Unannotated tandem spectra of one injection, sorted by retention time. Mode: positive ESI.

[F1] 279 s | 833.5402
163.1124:25
184.0739:16
213.0930:8
217.1583:27
219.1754:122
306.1120:7
346.1787:13
417.1581:19
468.2143:14
486.2231:34
498.2251:22
524.2751:48
562.3286:18
564.3423:9
592.2635:165
630.3196:7
631.3299:8
648.3269:82
686.3728:19
704.3875:61
742.4404:29
760.4507:10
770.5042:7
798.5048:39
801.5826:7
815.5894:20
816.5065:7
833.5416:1000

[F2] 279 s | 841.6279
184.0742:970
185.0757:84
782.4957:70
823.5645:1000

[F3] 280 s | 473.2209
147.0211:72
147.1169:28
165.0324:31
210.9927:24
229.0024:32
249.0677:22
305.0344:42
305.1294:33
335.1783:30
361.0958:102
361.1909:104
417.1584:1000
417.2535:50
473.2219:439

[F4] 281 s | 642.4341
105.0724:28
119.0861:112
239.2380:46
257.0996:21
367.3375:43
369.3506:253
383.3443:20
385.2930:157
453.1253:52
456.1292:44
457.1376:23
483.3642:28
487.3411:85
491.3453:20
505.3508:258
509.1867:103
511.1927:20
512.1934:97
513.1975:140
565.2418:23
568.2640:52
569.2604:116
621.3090:67
623.3292:20
624.3109:54
625.3207:1000
625.4069:628
642.4418:474

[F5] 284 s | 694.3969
74.0977:99
184.0732:19
185.0726:5
383.3342:6
453.1182:6
491.3557:6
509.1888:24
579.5286:109
579.5838:11
621.3087:105
641.5153:13
659.5136:8
676.4840:8
677.4852:15
692.1899:10
694.3959:1000

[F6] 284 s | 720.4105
100.1131:80
184.0725:38
369.3550:15
509.1878:11
621.3073:94
660.2542:12
678.2662:11
702.4967:10
702.5568:17
703.4793:14
703.5596:5
718.0082:14
718.0900:9
720.4111:1000

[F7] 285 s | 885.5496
184.0722:29
243.2128:16
267.2109:15
285.2218:31
341.2465:24
341.3033:102
622.3238:16
625.5144:724
780.5486:65
798.5579:49
867.5787:36
885.5394:1000

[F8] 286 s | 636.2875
219.1632:42
219.1778:42
268.1240:93
369.3538:354
383.3279:268
453.1177:90
509.1596:64
509.1883:202
565.2374:269
619.2954:646
619.4506:71
621.3034:1000
621.3259:518
636.2943:143

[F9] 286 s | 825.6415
184.0738:258
185.0765:26
807.5703:1000

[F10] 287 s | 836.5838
184.0736:248
818.5667:1000
819.5231:25

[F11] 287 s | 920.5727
341.3047:93
625.5134:1000
643.5254:52
885.5427:327
903.5584:23
920.5864:152

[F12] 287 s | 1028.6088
391.2825:20
509.1824:40
565.2468:82
621.3087:1000
638.3344:378
1028.6080:132

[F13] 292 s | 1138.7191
509.1842:28
565.2457:56
621.3072:1000
638.3342:545
1138.7126:213

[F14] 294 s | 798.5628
184.0735:225
780.5491:1000
798.5592:468

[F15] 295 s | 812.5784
184.0732:205
794.5660:1000
812.5749:666

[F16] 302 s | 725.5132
83.0863:32
100.1068:53
184.0730:604
294.2115:30
335.1235:161
335.1360:97
370.3597:68
370.3747:51
383.3247:190
413.2610:107
606.4837:173
626.3916:132
666.4777:91
668.1949:91
684.2113:770
684.2440:1000
707.4990:468
708.4697:94
708.5082:867

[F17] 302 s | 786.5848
184.0725:540
185.0763:29
347.1841:25
365.1914:56
367.3350:182
369.3506:367
370.3564:43
379.2116:23
383.2047:69
383.3303:98
651.4586:22
715.5297:31
733.5334:84
751.5403:123
768.5773:1000
769.5512:58

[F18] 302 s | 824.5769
184.0732:229
641.5092:23
765.4995:36
806.5652:1000
824.5743:902

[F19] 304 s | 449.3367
59.0630:1000
259.0741:29
341.1972:44
350.3496:34
408.3525:54
408.3687:48
431.4046:37
449.3370:930

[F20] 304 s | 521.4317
59.0634:274
88.1152:36
115.0392:27
133.0577:55
184.0704:65
330.6506:17
367.3279:37
368.3253:24
368.3375:37
417.1618:126
504.4152:236
519.6985:15
521.4260:1000

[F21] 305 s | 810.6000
184.0732:267
792.5840:898
810.5941:1000

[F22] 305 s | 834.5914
184.0730:276
219.1729:33
369.3453:21
552.3591:22
553.3513:35
651.4941:98
771.5070:41
771.5339:23
775.4843:136
776.5756:21
784.5840:21
799.5025:30
799.5604:34
816.5728:1000
817.5378:20

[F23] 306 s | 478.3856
88.1140:1000
159.1169:39
161.1336:40
167.0712:23
225.1628:64
347.3004:25
355.0696:34
355.3376:152
365.3137:84
371.1056:34
383.3218:90
383.3351:285
443.3723:70
446.3733:85
461.3953:61
461.4215:100
478.3884:660

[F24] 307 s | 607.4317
239.0915:72
367.3358:46
368.3388:64
369.3557:52
383.3281:1000
386.3532:29
527.4322:43
607.4329:767

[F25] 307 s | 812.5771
184.0739:226
794.5693:1000
812.5790:911

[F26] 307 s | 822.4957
184.0724:526
386.1671:96
506.3552:100
507.3527:54
513.3118:57
518.3151:138
589.4832:80
604.3223:78
604.3428:78
639.4910:510
763.4808:503
763.5107:132
785.5742:50
787.5615:89
804.5515:1000
804.5999:120
805.5165:135
819.9346:83

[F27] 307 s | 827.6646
184.0731:167
185.0768:22
809.5857:1000

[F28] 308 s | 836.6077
184.0725:304
777.4957:28
801.6120:34
804.5641:31
818.5826:1000

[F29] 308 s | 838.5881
184.0733:101
655.4884:35
778.5028:12
779.4843:68
785.5867:13
803.6041:12
820.5820:442
835.9054:10
838.5790:1000

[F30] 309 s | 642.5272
135.1121:33
171.1038:39
227.1276:81
229.1438:65
239.2342:38
259.2060:35
269.1768:46
277.2159:100
313.2751:393
351.2537:197
367.3343:43
369.2537:80
369.3473:396
370.3679:36
371.3549:47
411.3364:69
467.3719:638
483.3776:62
485.3745:47
507.4004:928
524.4408:46
579.4345:62
589.4784:632
607.4857:468
624.5038:34
625.3497:54
625.4066:54
642.5203:1000

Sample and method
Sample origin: Rattus norvegicus
Time: 52 weeks of diet
Material: plasma
Method: reversed phase LC-QTOF
Genotype: high capacity runner
Treatment: caloric restriction 40%
Feeding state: Fast
Dataset: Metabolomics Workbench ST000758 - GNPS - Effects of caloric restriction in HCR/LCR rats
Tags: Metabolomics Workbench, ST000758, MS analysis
